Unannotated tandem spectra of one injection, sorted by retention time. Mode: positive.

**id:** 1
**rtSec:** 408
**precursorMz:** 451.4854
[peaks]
'133.083': 7296,
'169.194': 7358,
'177.113': 5599,
'195.123': 5660,
'196.123': 3775,
'257.246': 10000,
'283.174': 6667,
'301.276': 4843,
'383.190': 5096,
'407.338': 4654

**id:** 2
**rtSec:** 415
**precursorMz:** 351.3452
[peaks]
'115.083': 7211,
'124.986': 8689,
'237.929': 6556,
'255.775': 6556,
'280.772': 6722,
'309.198': 7539,
'310.207': 7211,
'333.326': 10000,
'334.307': 8195,
'349.186': 8033

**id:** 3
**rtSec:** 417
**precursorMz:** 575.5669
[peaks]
'173.078': 9127,
'212.027': 9300,
'266.167': 7722,
'311.252': 7895,
'312.799': 9300,
'325.213': 10000,
'425.209': 6842,
'494.166': 8248,
'544.662': 8601,
'573.388': 7895

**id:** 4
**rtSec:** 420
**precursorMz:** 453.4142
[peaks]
'127.144': 9333,
'209.189': 9662,
'215.058': 7498,
'279.175': 8000,
'307.222': 9164,
'312.279': 7498,
'337.313': 7831,
'349.273': 10000,
'351.134': 8333,
'445.254': 7831

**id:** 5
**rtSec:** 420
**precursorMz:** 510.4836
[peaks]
'127.077': 1710,
'133.084': 1935,
'161.140': 2193,
'164.129': 1806,
'246.164': 1903,
'311.296': 10000,
'327.199': 3806,
'391.062': 1677,
'428.209': 1645,
'475.304': 1870

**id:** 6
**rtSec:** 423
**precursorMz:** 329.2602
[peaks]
'89.042': 7906,
'111.080': 10000,
'162.882': 7744,
'238.221': 6774,
'249.192': 6774,
'269.186': 6128,
'273.186': 7098,
'286.295': 6451,
'300.772': 7259,
'327.225': 6451

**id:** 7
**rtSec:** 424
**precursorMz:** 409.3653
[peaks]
'133.102': 5948,
'181.123': 7211,
'251.172': 5819,
'315.689': 6201,
'325.271': 9743,
'352.754': 6958,
'360.726': 6201,
'375.253': 6580,
'406.728': 8097,
'407.272': 10000

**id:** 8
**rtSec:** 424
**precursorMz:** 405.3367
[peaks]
'129.047': 1381,
'189.055': 1288,
'244.979': 1472,
'297.170': 2515,
'325.175': 1350,
'325.268': 10000,
'326.270': 3005,
'326.319': 1533,
'402.409': 1503,
'403.280': 3772

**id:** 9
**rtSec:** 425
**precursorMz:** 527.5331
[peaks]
'134.998': 6026,
'163.147': 6987,
'171.118': 5753,
'191.192': 6714,
'225.061': 6714,
'377.326': 6168,
'468.427': 7396,
'494.278': 7260,
'525.270': 6026,
'525.348': 10000

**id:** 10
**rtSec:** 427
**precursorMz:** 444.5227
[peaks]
'163.106': 1432,
'214.067': 1276,
'239.129': 1354,
'311.296': 10000,
'312.297': 2811,
'322.242': 1510,
'351.202': 1276,
'372.994': 1354,
'431.154': 1405,
'442.388': 1640

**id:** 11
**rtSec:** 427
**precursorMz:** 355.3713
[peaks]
'137.136': 8749,
'193.119': 9283,
'197.995': 10000,
'232.210': 9462,
'267.169': 9462,
'268.168': 9108,
'291.894': 9108,
'312.023': 10000,
'313.284': 9283,
'332.308': 8928

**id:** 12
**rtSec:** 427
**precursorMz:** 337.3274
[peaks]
'151.151': 1854,
'153.091': 1818,
'163.149': 1782,
'165.088': 3201,
'193.121': 10000,
'194.124': 1818,
'199.130': 1964,
'245.183': 2146,
'291.195': 7998,
'292.196': 3127

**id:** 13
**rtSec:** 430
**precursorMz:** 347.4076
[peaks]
'99.044': 3333,
'129.070': 3262,
'133.089': 3550,
'151.098': 10000,
'171.113': 3623,
'201.152': 3262,
'307.170': 3188,
'322.164': 4421,
'327.266': 3188,
'345.231': 4783

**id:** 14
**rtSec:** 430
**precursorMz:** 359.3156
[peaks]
'137.048': 10000,
'256.234': 7554,
'264.094': 8001,
'276.204': 8219,
'281.247': 7554,
'295.256': 7108,
'326.874': 7778,
'341.713': 9330,
'342.302': 9553,
'357.292': 9553

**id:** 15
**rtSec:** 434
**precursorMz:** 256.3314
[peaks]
'117.090': 7893,
'125.093': 8772,
'135.114': 6665,
'137.131': 8772,
'138.896': 10000,
'156.135': 7543,
'175.200': 7020,
'188.978': 7020,
'196.927': 7543,
'239.159': 7193

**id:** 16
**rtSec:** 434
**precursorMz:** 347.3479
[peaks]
'151.094': 6333,
'211.026': 8171,
'263.131': 7000,
'263.170': 10000,
'290.190': 4833,
'297.235': 9333,
'304.292': 7667,
'309.203': 6833,
'345.072': 5333,
'345.157': 4333

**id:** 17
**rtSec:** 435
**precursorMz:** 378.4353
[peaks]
'133.082': 8245,
'203.133': 7195,
'205.166': 10000,
'237.145': 7724,
'237.998': 8421,
'241.034': 8421,
'291.161': 7893,
'303.138': 8069,
'315.686': 9126,
'376.230': 7371

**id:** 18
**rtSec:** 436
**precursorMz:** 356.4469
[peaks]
'101.058': 538,
'219.204': 558,
'251.239': 578,
'265.039': 548,
'303.304': 882,
'313.288': 750,
'321.315': 1187,
'337.288': 680,
'338.341': 10000,
'339.342': 1816

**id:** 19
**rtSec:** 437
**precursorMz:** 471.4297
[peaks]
'133.087': 4666,
'195.120': 8916,
'217.103': 3750,
'221.135': 3459,
'267.202': 2749,
'362.225': 4458,
'391.341': 10000,
'392.348': 6748,
'393.348': 2917,
'459.159': 2749

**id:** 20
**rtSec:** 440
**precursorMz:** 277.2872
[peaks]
'88.937': 8927,
'120.044': 7142,
'122.100': 6073,
'209.152': 10000,
'237.117': 8927,
'243.018': 8215,
'259.118': 5536,
'275.104': 6789,
'275.157': 6429

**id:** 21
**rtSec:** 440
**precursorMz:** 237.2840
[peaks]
'95.082': 2529,
'136.115': 2701,
'150.137': 4023,
'166.052': 3160,
'185.117': 2414,
'195.111': 3046,
'196.029': 2701,
'219.210': 10000,
'219.263': 2529,
'235.200': 2759

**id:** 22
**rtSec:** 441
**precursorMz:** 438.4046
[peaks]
'151.097': 9728,
'198.040': 6218,
'237.220': 6623,
'281.181': 6895,
'311.145': 6218,
'326.151': 6759,
'397.199': 8918,
'399.187': 10000,
'427.502': 6759,
'435.288': 6623

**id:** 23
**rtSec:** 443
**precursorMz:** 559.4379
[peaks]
'133.086': 1884,
'283.172': 3543,
'301.208': 1859,
'303.232': 1482,
'347.253': 1733,
'397.178': 1507,
'455.333': 2286,
'479.394': 10000,
'480.395': 5025,
'557.374': 1583

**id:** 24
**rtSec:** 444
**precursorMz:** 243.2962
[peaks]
'95.084': 10000,
'97.101': 6667,
'117.099': 7009,
'125.129': 4367,
'149.127': 5401,
'172.982': 5517,
'191.182': 5287,
'193.818': 3908,
'224.098': 4826,
'241.164': 3217

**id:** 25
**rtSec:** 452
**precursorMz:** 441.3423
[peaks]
'135.109': 8073,
'179.150': 7545,
'239.886': 7545,
'249.177': 7017,
'289.252': 10000,
'370.317': 7719,
'408.231': 7191,
'425.342': 8421,
'426.351': 7893,
'439.223': 8421

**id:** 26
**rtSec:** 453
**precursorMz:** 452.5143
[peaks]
'133.089': 1818,
'211.059': 1818,
'247.202': 1779,
'335.124': 1779,
'335.842': 2095,
'391.347': 3162,
'410.320': 1897,
'412.249': 2292,
'415.317': 1779,
'435.364': 10000

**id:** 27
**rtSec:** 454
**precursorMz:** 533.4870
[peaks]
'119.095': 9023,
'361.275': 9023,
'439.062': 7500,
'453.188': 6804,
'496.197': 9300,
'503.653': 7081,
'522.862': 6665,
'527.019': 10000,
'531.292': 7777,
'531.370': 9300

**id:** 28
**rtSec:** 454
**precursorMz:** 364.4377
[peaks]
'133.096': 5605,
'151.095': 8462,
'151.110': 5273,
'155.180': 4944,
'203.090': 6265,
'250.140': 4724,
'290.985': 4834,
'303.277': 5386,
'347.313': 10000,
'351.810': 4834

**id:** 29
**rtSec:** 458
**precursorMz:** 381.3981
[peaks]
'132.101': 5186,
'162.013': 6174,
'295.199': 5062,
'297.154': 5558,
'313.211': 4938,
'323.215': 5682,
'323.262': 4938,
'325.208': 5310,
'331.068': 5062,
'339.164': 10000

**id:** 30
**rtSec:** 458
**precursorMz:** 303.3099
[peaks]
'107.069': 7174,
'149.181': 5870,
'152.126': 8261,
'230.114': 6304,
'233.081': 7174,
'241.214': 7174,
'273.895': 5870,
'275.035': 10000,
'301.067': 8261,
'301.122': 7826

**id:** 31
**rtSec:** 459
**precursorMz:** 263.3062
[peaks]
'111.074': 6979,
'121.045': 10000,
'124.118': 9246,
'137.094': 7733,
'147.110': 7921,
'165.123': 7167,
'168.200': 9435,
'219.213': 9246,
'239.098': 7544,
'245.237': 8675

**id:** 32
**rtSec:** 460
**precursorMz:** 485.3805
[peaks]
'118.965': 1750,
'142.936': 4375,
'195.121': 2250,
'259.866': 1686,
'270.984': 1500,
'272.937': 1718,
'306.749': 1937,
'325.214': 1656,
'421.385': 1781,
'483.382': 10000

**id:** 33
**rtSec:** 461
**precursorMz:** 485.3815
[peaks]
'102.081': 1563,
'112.985': 1632,
'142.939': 3055,
'195.122': 1632,
'237.115': 1632,
'280.893': 1874,
'361.275': 1632,
'388.286': 1597,
'483.325': 1771,
'483.382': 10000

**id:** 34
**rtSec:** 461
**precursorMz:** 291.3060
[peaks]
'98.056': 1273,
'140.105': 442,
'158.121': 1299,
'160.131': 10000,
'161.143': 987,
'168.882': 493,
'206.096': 935,
'244.874': 675,
'251.129': 1013,
'273.215': 2778

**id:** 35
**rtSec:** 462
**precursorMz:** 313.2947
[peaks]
'96.090': 7338,
'118.885': 8000,
'158.129': 9500,
'165.146': 8000,
'200.172': 7000,
'205.171': 7669,
'229.221': 9169,
'239.231': 7338,
'295.140': 7338,
'311.256': 10000

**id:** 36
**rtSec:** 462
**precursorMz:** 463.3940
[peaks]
'171.137': 1268,
'175.035': 1464,
'335.234': 1439,
'361.328': 1219,
'373.233': 1268,
'383.311': 10000,
'384.315': 2781,
'385.320': 1439,
'415.853': 1342,
'461.323': 1512

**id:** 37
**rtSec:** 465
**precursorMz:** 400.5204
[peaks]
'82.870': 5061,
'123.109': 5184,
'181.048': 5926,
'213.043': 8394,
'251.232': 5926,
'283.260': 6422,
'311.291': 10000,
'318.169': 5926,
'382.401': 6668,
'383.411': 6914

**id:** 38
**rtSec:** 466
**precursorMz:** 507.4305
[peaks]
'97.038': 572,
'181.185': 630,
'189.115': 793,
'217.012': 525,
'327.695': 537,
'341.132': 502,
'404.724': 630,
'427.338': 10000,
'428.341': 2404,
'505.353': 583

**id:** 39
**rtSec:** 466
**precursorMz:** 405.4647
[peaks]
'94.025': 7052,
'100.024': 6560,
'191.176': 7871,
'195.122': 7052,
'242.922': 7052,
'266.126': 8693,
'383.373': 10000,
'402.953': 10000,
'403.105': 7706,
'403.345': 6395

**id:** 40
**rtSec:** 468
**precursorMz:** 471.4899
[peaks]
'205.197': 8930,
'218.192': 5730,
'271.070': 5730,
'359.047': 6133,
'409.197': 6133,
'437.330': 6801,
'468.320': 6263,
'468.543': 6931,
'469.333': 8398,
'469.374': 10000

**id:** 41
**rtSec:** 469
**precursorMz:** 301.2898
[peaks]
'117.067': 4237,
'174.896': 3957,
'218.928': 2986,
'229.077': 4028,
'230.029': 3334,
'249.263': 4097,
'258.250': 10000,
'259.254': 2709,
'262.884': 3054,
'299.347': 2777

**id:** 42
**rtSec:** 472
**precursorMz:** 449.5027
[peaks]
'111.119': 1765,
'119.104': 1681,
'133.083': 3992,
'167.821': 1975,
'177.107': 2563,
'197.165': 2269,
'225.922': 2017,
'239.148': 10000,
'252.149': 2059,
'255.267': 2101

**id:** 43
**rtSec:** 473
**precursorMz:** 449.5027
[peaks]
'133.082': 4138,
'151.095': 4053,
'195.031': 5259,
'239.146': 10000,
'247.159': 4224,
'339.287': 4053,
'381.294': 4053,
'381.941': 5259,
'383.311': 9224,
'447.283': 4312

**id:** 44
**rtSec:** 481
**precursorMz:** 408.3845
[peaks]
'163.122': 5844,
'191.030': 5453,
'226.161': 6363,
'270.974': 10000,
'306.846': 5971,
'369.231': 5323,
'405.470': 6623,
'406.139': 5453,
'406.227': 8957,
'406.371': 6104

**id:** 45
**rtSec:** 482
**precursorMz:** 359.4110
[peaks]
'109.101': 1438,
'123.114': 2042,
'179.174': 1114,
'226.159': 1276,
'249.251': 1787,
'265.970': 1252,
'267.266': 6821,
'268.268': 1671,
'341.305': 10000,
'342.302': 2993

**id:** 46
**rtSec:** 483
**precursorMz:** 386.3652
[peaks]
'133.077': 6772,
'193.021': 7256,
'221.044': 7094,
'257.223': 7094,
'285.693': 8547,
'302.785': 9193,
'364.276': 10000,
'371.375': 8547,
'384.299': 8386,
'384.321': 7256

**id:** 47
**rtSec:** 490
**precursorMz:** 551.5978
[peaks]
'133.085': 10000,
'140.897': 2927,
'177.111': 8120,
'313.312': 4419,
'327.199': 4641,
'357.331': 3867,
'431.019': 3149,
'463.398': 3093,
'463.458': 3591,
'531.927': 3315

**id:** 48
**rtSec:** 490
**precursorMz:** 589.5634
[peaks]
'210.109': 5470,
'232.126': 5893,
'301.198': 5367,
'565.346': 5158,
'568.021': 5261,
'568.363': 6315,
'587.209': 5577,
'587.361': 5367,
'587.452': 7891,
'588.012': 10000

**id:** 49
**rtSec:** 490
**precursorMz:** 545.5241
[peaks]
'135.003': 5255,
'155.093': 6282,
'189.044': 5769,
'270.982': 10000,
'295.308': 7690,
'379.875': 5384,
'398.917': 5639,
'438.079': 5769,
'524.478': 5769,
'543.416': 7306

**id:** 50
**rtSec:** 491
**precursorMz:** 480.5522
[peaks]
'139.145': 866,
'147.112': 866,
'225.253': 1323,
'239.146': 2124,
'239.169': 784,
'270.281': 866,
'330.800': 833,
'458.200': 801,
'463.398': 10000,
'464.402': 2827

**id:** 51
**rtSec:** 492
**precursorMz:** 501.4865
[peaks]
'230.848': 2471,
'249.124': 2874,
'321.115': 2874,
'340.761': 3390,
'381.272': 2471,
'387.271': 2471,
'419.171': 2587,
'495.869': 2758,
'499.270': 5458,
'499.390': 10000

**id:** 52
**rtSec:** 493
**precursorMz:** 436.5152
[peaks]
'133.087': 1326,
'195.122': 3132,
'264.972': 1180,
'313.315': 1108,
'375.352': 1133,
'408.332': 1085,
'418.059': 1133,
'419.372': 10000,
'420.373': 5352,
'421.381': 1157

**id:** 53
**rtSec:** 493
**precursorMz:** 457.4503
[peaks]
'151.098': 6924,
'154.838': 10000,
'258.194': 7231,
'371.256': 6768,
'379.875': 7847,
'386.242': 9541,
'444.529': 6924,
'454.400': 7383,
'455.261': 8306,
'455.269': 7383

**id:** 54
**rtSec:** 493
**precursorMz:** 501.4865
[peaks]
'220.219': 1648,
'249.115': 1954,
'363.241': 1724,
'428.293': 1801,
'437.230': 1840,
'484.275': 1686,
'498.687': 1724,
'499.268': 10000,
'499.314': 2222,
'499.360': 3296

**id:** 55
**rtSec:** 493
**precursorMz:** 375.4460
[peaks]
'120.153': 3078,
'133.087': 5181,
'143.944': 2000,
'151.095': 10000,
'155.182': 2205,
'168.185': 2051,
'178.047': 2821,
'203.108': 2103,
'315.312': 2307,
'373.353': 2205

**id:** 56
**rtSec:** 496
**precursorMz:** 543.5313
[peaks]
'432.896': 4174,
'448.207': 5047,
'458.958': 4562,
'475.179': 5435,
'488.294': 5435,
'523.994': 10000,
'524.333': 7861,
'540.835': 4659,
'541.256': 4757,
'541.377': 4464

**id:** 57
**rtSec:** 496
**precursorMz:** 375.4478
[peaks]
'134.996': 7502,
'148.969': 9811,
'151.096': 9041,
'152.094': 8083,
'225.251': 8656,
'270.294': 9237,
'333.760': 10000,
'337.145': 9426,
'373.111': 7887,
'373.256': 8272

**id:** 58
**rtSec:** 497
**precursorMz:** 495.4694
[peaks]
'134.999': 7014,
'139.061': 6568,
'188.110': 9257,
'226.945': 7614,
'241.121': 7764,
'347.150': 5821,
'457.817': 5821,
'479.353': 7164,
'481.975': 7614,
'493.316': 10000

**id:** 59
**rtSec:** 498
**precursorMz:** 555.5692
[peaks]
'107.963': 5487,
'135.001': 6342,
'158.086': 7439,
'265.179': 5853,
'272.188': 7197,
'305.242': 5610,
'337.150': 5368,
'553.005': 6708,
'553.344': 10000,
'554.025': 6708

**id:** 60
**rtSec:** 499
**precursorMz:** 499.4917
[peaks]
'158.968': 6665,
'195.119': 6665,
'226.955': 6817,
'252.920': 7118,
'420.377': 8026,
'460.371': 6665,
'475.392': 6970,
'479.968': 6970,
'496.335': 8026,
'496.857': 10000

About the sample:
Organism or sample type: Homo sapiens
MS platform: maXis
Extract: ethanol-water (1:1)
Clinical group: healthy
Method: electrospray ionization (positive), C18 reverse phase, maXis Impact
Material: skin swab
Dataset: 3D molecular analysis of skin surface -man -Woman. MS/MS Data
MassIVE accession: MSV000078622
